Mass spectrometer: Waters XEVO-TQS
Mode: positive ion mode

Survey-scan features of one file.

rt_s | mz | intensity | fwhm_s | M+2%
127 | 458.239 | 1.3e8 | 228 | -
127 | 458.303 | 1.3e8 | 228 | -
127 | 458.367 | 1.3e8 | 228 | -
127 | 458.431 | 1.3e8 | 228 | -
130 | 758.763 | 1.7e7 | 114 | -
133 | 757.547 | 1.9e7 | 108 | -
133 | 758.571 | 1.8e7 | 101 | -
133 | 758.251 | 1.8e7 | 111 | -
133 | 758.699 | 1.7e7 | 111 | -
133 | 684.771 | 1.6e7 | 70 | -
136 | 757.867 | 2.4e7 | 111 | -
136 | 757.931 | 2.3e7 | 108 | -
139 | 758.379 | 1.7e7 | 114 | -
165 | 458.303 | 1.3e8 | 228 | -
165 | 514.442 | 1.3e8 | 364 | -
165 | 514.377 | 1.3e8 | 269 | -
168 | 361.642 | 1.3e8 | 228 | -
168 | 303.644 | 1.5e7 | 136 | -
171 | 458.239 | 1.3e8 | 228 | -
171 | 458.367 | 1.3e8 | 228 | -
171 | 458.431 | 1.3e8 | 228 | -
174 | 458.111 | 1.3e8 | 228 | -
174 | 514.506 | 1.3e8 | 269 | -
196 | 181.111 | 1.5e7 | 41 | -
199 | 140.137 | 4.3e7 | 44 | -
199 | 139.625 | 3.5e7 | 44 | -
199 | 139.561 | 2.4e7 | 47 | -
199 | 180.855 | 1.6e7 | 35 | -
199 | 181.047 | 1.5e7 | 44 | -
199 | 139.497 | 1.5e7 | 44 | -
203 | 140.073 | 5.3e7 | 41 | -
203 | 139.881 | 5.0e7 | 41 | -
203 | 139.945 | 4.8e7 | 41 | -
203 | 140.009 | 4.4e7 | 44 | -
203 | 139.753 | 4.1e7 | 41 | -
203 | 139.817 | 4.1e7 | 47 | -
203 | 139.689 | 4.0e7 | 44 | -
203 | 140.201 | 4.0e7 | 47 | -
203 | 140.265 | 3.3e7 | 44 | -
203 | 140.329 | 2.2e7 | 35 | -
